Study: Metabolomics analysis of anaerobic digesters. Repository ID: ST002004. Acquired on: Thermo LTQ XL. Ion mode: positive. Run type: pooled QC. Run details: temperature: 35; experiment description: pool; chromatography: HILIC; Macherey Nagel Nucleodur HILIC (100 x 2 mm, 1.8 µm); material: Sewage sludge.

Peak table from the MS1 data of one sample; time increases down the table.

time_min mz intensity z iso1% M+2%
20.12 268.103 1.8e4 - - -
20.15 288.117 1.5e4 - - -
20.15 164.140 1.3e4 - - -
20.15 164.125 9.2e3 - - -
20.15 104.107 7.7e3 - - -
20.16 165.109 2.8e5 - - -
20.16 243.287 8.7e3 - - -
20.19 114.091 1.4e4 - - -
20.19 104.992 1.3e4 - - -
20.19 455.347 1.1e4 - - -
20.21 268.098 1.8e4 - - -
20.21 502.372 1.1e4 - - -
20.22 165.109 3.1e5 - - -
20.22 74.096 1.3e5 - - -
20.22 104.107 1.0e4 - - -
20.24 140.001 2.6e5 - - -
20.24 158.996 6.6e4 - - -
20.24 112.895 1.8e4 - - -
20.24 458.346 1.5e4 - - -
20.24 289.112 1.0e4 - - -
20.28 286.104 1.5e4 - - -
20.30 325.072 1.9e4 - - -
20.30 158.984 9.5e3 - - -
20.31 288.117 1.7e4 - - -
20.31 105.042 1.3e4 - - -
20.31 96.921 1.0e4 - - -
20.31 124.095 9.2e3 - - -
20.33 398.002 9.8e3 - - -
20.33 182.947 8.7e3 - - -
20.34 164.107 1.2e5 - - -
20.34 286.119 2.5e4 - - -
20.34 256.964 2.4e4 - - -
20.34 164.140 1.7e4 - - -
20.34 164.079 1.7e4 - - -
20.36 155.154 8.0e3 - - -
20.37 326.067 1.4e4 - - -
20.37 306.263 8.6e3 - - -
20.37 166.116 8.1e3 - - -
20.39 199.180 8.7e3 - - -
20.40 77.071 1.7e4 - - -
20.43 81.987 2.7e4 - - -
20.43 98.975 1.1e4 - - -
20.43 207.158 1.0e4 - - -
20.43 256.939 8.3e3 - - -
20.46 118.086 1.9e4 - - -
20.46 117.113 9.3e3 - - -
20.46 218.996 8.0e3 - - -
20.48 146.093 2.1e4 - - -
20.48 286.106 1.9e4 - - -
20.48 112.895 1.3e4 - - -
20.48 212.086 1.3e4 - - -
20.48 358.367 1.1e4 - - -
20.49 80.993 1.1e4 - - -
20.49 370.331 8.9e3 - - -
20.52 274.274 8.0e3 - - -
20.54 326.067 1.2e4 - - -
20.54 166.116 9.1e3 - - -
20.57 158.154 1.0e4 - - -
20.58 104.107 1.1e4 - - -
20.58 240.999 9.2e3 - - -
20.61 165.109 3.2e5 - - -
20.61 146.099 1.2e4 - - -
20.61 104.992 1.2e4 - - -
20.61 286.127 9.3e3 - - -
20.61 286.099 8.7e3 - - -
20.61 289.112 8.4e3 - - -
20.61 195.122 8.4e3 - - -
20.63 268.098 2.2e4 - - -
20.64 105.042 1.5e4 - - -
20.64 286.122 1.4e4 - - -
20.66 286.120 2.2e4 - - -
20.67 204.015 9.3e3 - - -
20.67 79.990 7.8e3 - - -
20.70 130.159 1.6e5 - - -
20.70 338.967 9.5e3 - - -
20.72 165.109 3.2e5 - - -
20.72 61.047 8.4e3 - - -
20.72 182.947 7.9e3 - - -
20.73 164.106 7.9e4 - - -
20.75 325.072 1.6e4 - - -
20.75 98.975 1.1e4 - - -
20.76 64.015 3.7e5 - - -
20.76 163.968 6.4e4 - - -
20.76 180.950 9.9e3 - - -
20.78 81.988 3.1e4 - - -
20.81 449.216 1.2e4 - - -
20.85 164.106 6.6e4 - - -
20.85 164.093 9.5e3 - - -
20.87 391.284 9.0e3 - - -
20.88 88.075 8.4e4 - - -
20.88 502.373 1.1e4 - - -
20.88 105.042 1.0e4 - - -
20.90 118.086 3.5e4 - - -
20.90 164.140 1.6e4 - - -
20.90 164.125 8.6e3 - - -
20.91 286.121 2.3e4 - - -
20.91 288.117 1.9e4 - - -
20.91 268.103 1.6e4 - - -
20.91 164.095 1.2e4 - - -
20.91 80.993 9.3e3 - - -
20.93 286.106 2.0e4 - - -
20.93 406.202 1.3e4 - - -
20.93 104.992 1.1e4 - - -
20.93 523.302 9.8e3 - - -
20.97 140.001 1.5e5 - - -
20.97 207.159 1.0e4 - - -
20.99 326.068 2.1e4 - - -
20.99 114.091 1.6e4 - - -
20.99 199.001 9.8e3 - - -
21.02 64.015 3.8e5 - - -
21.02 306.263 1.0e4 - - -
21.03 112.895 2.4e4 - - -
21.05 146.094 1.6e4 - - -
21.06 112.895 1.8e4 - - -
21.06 164.118 1.8e4 - - -
21.06 120.966 1.4e4 - - -
21.08 364.091 2.5e4 - - -
21.08 223.005 1.2e4 - - -
21.08 354.941 8.8e3 - - -
21.08 60.057 8.6e3 - - -
21.08 218.996 8.2e3 - - -
21.11 64.015 3.7e5 - - -
21.11 165.109 3.2e5 - - -
21.12 289.112 1.1e4 - - -
21.14 287.116 1.5e5 - - -
21.14 286.106 2.0e4 - - -
21.14 114.091 9.3e3 - - -
21.15 325.073 1.9e4 - - -
21.15 164.094 9.1e3 - - -
21.18 166.112 2.0e4 - - -
21.18 96.921 1.1e4 - - -
21.18 382.028 8.7e3 - - -
21.18 172.152 8.1e3 - - -
21.23 158.996 4.1e4 - - -
21.23 164.098 1.4e4 - - -
21.24 309.099 9.1e3 - - -
21.26 120.966 1.4e4 - - -
21.26 81.044 8.0e3 - - -
21.27 165.109 3.5e5 - - -
21.27 64.015 3.5e5 - - -
21.27 140.001 1.5e5 - - -
21.27 146.093 2.7e4 - - -
21.27 274.273 9.4e3 - - -
21.27 306.263 9.3e3 - - -
21.27 200.026 8.8e3 - - -
21.27 330.336 8.0e3 - - -
21.29 286.122 1.5e4 - - -
21.29 268.103 1.5e4 - - -
21.29 256.973 7.8e3 - - -
21.30 286.107 2.2e4 - - -
21.30 449.217 1.0e4 - - -
21.32 118.086 2.1e4 - - -
21.32 151.096 9.1e3 - - -
21.32 218.996 8.0e3 - - -
21.32 130.058 7.8e3 - - -
21.33 325.073 1.6e4 - - -
21.33 167.109 1.1e4 - - -
21.33 181.978 8.1e3 - - -
21.35 204.015 1.1e4 - - -
21.36 64.015 3.6e5 - - -
21.36 302.305 1.6e4 - - -
21.36 268.103 1.6e4 - - -
21.38 146.094 2.4e4 - - -
21.41 286.108 1.7e4 - - -
21.42 81.987 2.4e4 - - -
21.42 243.287 9.7e3 - - -
21.44 123.091 3.8e5 - - -
21.44 118.086 2.8e4 - - -
21.45 199.180 1.3e4 - - -
21.45 164.122 1.1e4 - - -
21.45 83.060 1.1e4 - - -
21.47 165.109 3.4e5 - - -
21.47 414.320 2.0e4 - - -
21.47 260.044 9.6e3 - - -
21.48 204.141 1.7e4 - - -
21.48 104.992 9.7e3 - - -
21.48 286.098 8.5e3 - - -
21.48 391.284 8.5e3 - - -
21.53 112.895 1.6e4 - - -
21.54 502.372 1.0e4 - - -
21.57 146.980 1.4e4 - - -
21.57 98.975 1.1e4 - - -
21.57 222.005 9.3e3 - - -
21.57 222.152 8.1e3 - - -
21.62 192.141 6.1e4 - - -
21.62 164.140 1.5e4 - - -
21.62 164.080 1.4e4 - - -
21.62 382.028 9.9e3 - - -
21.63 164.106 5.1e4 - - -
21.63 114.091 1.4e4 - - -
21.63 289.113 1.1e4 - - -
21.63 166.116 1.1e4 - - -
21.65 98.975 9.4e3 - - -
21.66 164.106 8.6e4 - - -
21.66 268.097 2.9e4 - - -
21.66 286.106 2.2e4 - - -
21.66 164.079 1.8e4 - - -
21.69 81.987 2.7e4 - - -
21.69 268.103 1.7e4 - - -
21.71 60.044 3.5e5 1 2 -
21.71 309.098 9.9e3 - - -
21.74 164.122 1.1e4 - - -
21.74 80.993 9.8e3 - - -
21.74 164.129 8.0e3 - - -
21.75 288.117 1.6e4 - - -
21.77 81.987 2.6e4 - - -
21.77 60.063 1.9e4 - - -
21.77 164.140 1.7e4 - - -
21.78 330.336 9.0e3 - - -
21.80 286.122 1.6e4 - - -
21.80 112.895 1.4e4 - - -
21.81 287.116 1.5e5 - - -
21.83 140.001 1.2e5 - - -
21.83 326.068 1.7e4 - - -
21.83 182.031 1.3e4 - - -
21.83 358.367 1.1e4 - - -
21.83 207.159 1.0e4 - - -
21.83 155.154 8.8e3 - - -
21.87 268.098 2.3e4 - - -
21.89 325.072 1.8e4 - - -
21.90 105.042 1.0e4 - - -
21.92 178.125 2.2e4 - - -
21.95 81.987 2.0e4 - - -
21.95 206.120 8.0e3 - - -
21.96 192.141 5.3e4 1 14 -
21.96 117.113 1.3e4 - - -
21.96 194.117 8.0e3 - - -
21.98 286.107 2.1e4 - - -
21.98 164.124 9.1e3 - - -
21.98 267.171 8.5e3 - - -
21.99 200.025 9.0e3 - - -
21.99 151.096 7.9e3 - - -
22.01 64.015 3.1e5 - - -
22.01 325.072 2.1e4 - - -
22.01 212.086 1.5e4 - - -
22.01 83.060 9.9e3 - - -
22.01 77.071 8.3e3 - - -
22.04 150.094 1.5e4 - - -
22.05 183.047 1.2e4 - - -
22.07 458.348 9.0e3 - - -
22.10 64.015 3.2e5 - - -
22.10 81.044 1.4e4 - - -
22.10 167.110 1.3e4 - - -
22.10 243.287 9.0e3 - - -
22.14 104.107 1.1e4 - - -
22.16 192.141 5.1e4 - - -
22.16 399.999 9.5e3 - - -
22.16 164.124 8.9e3 - - -
22.19 123.091 3.8e5 - - -
22.19 178.125 2.8e4 - - -
22.19 286.121 2.0e4 - - -
22.19 286.099 8.6e3 - - -
22.20 64.015 3.0e5 - - -
22.22 81.987 2.3e4 - - -
22.22 286.105 1.5e4 - - -
22.22 391.284 9.8e3 - - -
22.23 325.072 1.8e4 - - -
22.23 130.058 8.2e3 - - -
22.23 316.985 7.8e3 - - -
22.25 268.097 2.6e4 - - -
22.25 105.042 1.2e4 - - -
22.28 165.109 3.8e5 - - -
22.28 286.108 2.6e4 - - -
22.28 164.079 1.6e4 - - -
22.28 164.090 9.6e3 - - -
22.28 164.128 8.3e3 - - -
22.31 419.278 1.6e4 - - -
22.32 123.091 3.8e5 - - -
22.32 166.113 2.2e4 - - -
22.32 222.163 7.8e3 - - -
22.34 206.992 1.1e4 - - -
22.35 479.275 1.1e4 - - -
22.37 326.066 1.7e4 - - -
22.37 325.072 1.7e4 - - -
22.37 96.921 1.2e4 - - -
22.37 69.044 8.8e3 - - -
22.37 384.082 8.2e3 - - -
22.37 56.049 8.1e3 - - -
22.40 146.095 1.0e4 - - -
22.41 146.093 2.3e4 - - -
22.41 164.079 2.2e4 - - -
22.41 256.964 1.1e4 - - -
22.41 164.130 7.9e3 - - -
22.43 104.106 7.9e3 - - -
22.44 183.047 8.2e3 - - -
22.44 267.172 7.8e3 - - -
22.50 165.109 3.8e5 - - -
22.50 166.106 2.2e5 - - -
22.50 164.106 7.2e4 - - -
22.50 164.119 2.1e4 - - -
22.50 124.095 1.3e4 - - -
22.50 286.122 1.3e4 - - -
22.53 112.895 1.6e4 - - -
22.53 166.116 1.0e4 - - -
22.55 325.072 1.5e4 - - -
22.55 204.141 1.1e4 - - -
22.55 120.966 1.0e4 - - -
22.56 306.263 8.3e3 - - -
22.59 124.094 1.6e4 - - -
22.59 326.066 1.3e4 - - -
22.61 287.116 1.4e5 1 11 -
22.61 146.094 1.6e4 - - -
22.62 104.992 1.6e4 - - -
22.62 95.060 8.7e3 - - -
22.64 164.121 1.6e4 - - -
22.65 114.091 1.9e4 - - -
22.67 64.015 2.8e5 - - -
22.67 164.103 3.2e4 - - -
22.68 123.091 3.5e5 - - -
22.68 60.063 1.7e4 - - -
22.70 81.988 2.3e4 - - -
22.70 206.991 2.2e4 - - -
22.71 455.348 1.2e4 - - -
22.71 164.140 1.1e4 - - -
22.71 183.047 9.4e3 - - -
22.75 325.072 1.7e4 - - -
22.75 268.098 1.6e4 - - -
22.75 406.202 1.2e4 - - -
22.75 83.060 1.0e4 - - -
22.75 370.331 9.3e3 - - -
22.75 80.993 8.3e3 - - -
22.76 117.113 2.3e4 - - -
22.78 64.015 3.3e5 - - -
22.78 330.336 9.0e3 - - -
22.79 165.109 3.6e5 1 5 -
22.79 123.091 3.4e5 - - -
22.79 81.988 2.4e4 - - -
22.79 218.033 1.2e4 - - -
22.82 164.106 7.8e4 - - -
22.85 165.109 3.3e5 - - -
22.85 164.126 1.0e4 - - -
22.88 286.107 2.1e4 - - -
22.90 64.015 3.0e5 - - -
22.90 286.106 1.8e4 - - -
22.90 105.042 1.4e4 - - -
22.91 120.966 1.8e4 - - -
22.94 224.128 8.1e3 - - -
22.96 164.105 5.3e4 - - -
22.96 146.093 1.8e4 - - -
22.96 325.072 1.3e4 - - -
22.99 81.987 2.2e4 - - -
22.99 286.120 2.0e4 - - -
23.00 140.001 5.9e4 - - -
23.00 146.099 1.1e4 - - -
23.00 222.152 8.7e3 - - -
23.00 61.048 8.1e3 - - -
23.02 178.125 2.1e4 - - -
23.02 326.068 1.3e4 - - -
23.02 165.116 8.8e3 - - -
23.02 286.098 8.7e3 - - -
23.03 287.116 1.1e5 - - -
23.03 112.896 1.3e4 - - -
23.05 246.206 4.0e4 - - -
23.05 370.331 8.1e3 - - -
23.06 164.079 1.6e4 - - -
23.09 64.015 2.8e5 - - -
23.09 146.095 1.3e4 - - -
23.09 105.042 1.0e4 - - -
23.11 74.096 9.7e4 - - -
23.11 112.895 2.1e4 - - -
23.14 164.140 1.8e4 - - -
23.15 325.073 1.6e4 - - -
23.15 164.126 9.0e3 - - -
23.15 289.113 8.9e3 - - -
23.17 164.114 7.2e4 - - -
23.17 164.079 1.9e4 - - -
23.17 286.123 1.4e4 - - -
23.18 164.107 8.4e4 - - -
23.21 166.114 1.3e4 - - -
23.23 123.091 2.8e5 - - -
23.23 164.140 1.5e4 - - -
23.23 326.068 1.2e4 - - -
23.26 114.091 1.6e4 - - -
23.27 164.140 1.5e4 - - -
23.27 463.303 1.2e4 - - -
23.27 224.128 8.4e3 - - -
23.29 64.015 2.7e5 - - -
23.32 120.966 1.4e4 - - -
23.33 325.071 1.2e4 - - -
23.35 105.042 1.1e4 - - -
23.36 372.347 8.0e3 - - -
23.38 60.044 3.2e5 - - -
23.38 74.096 8.5e4 - - -
23.39 81.987 2.1e4 - - -
23.41 146.094 8.4e3 - - -
23.43 414.321 1.8e4 - - -
23.43 104.992 1.1e4 - - -
23.43 204.141 1.1e4 - - -
23.43 124.086 1.1e4 - - -
23.44 60.044 3.4e5 - - -
23.46 287.116 1.1e5 - - -
23.46 286.108 1.8e4 - - -
23.47 146.093 1.6e4 - - -
23.47 325.072 1.5e4 - - -
23.49 449.216 9.4e3 - - -
23.49 104.106 8.4e3 - - -
23.49 114.102 7.8e3 - - -
23.50 60.044 3.6e5 1 1 -
23.50 64.015 2.6e5 - - -
23.50 164.106 6.9e4 - - -
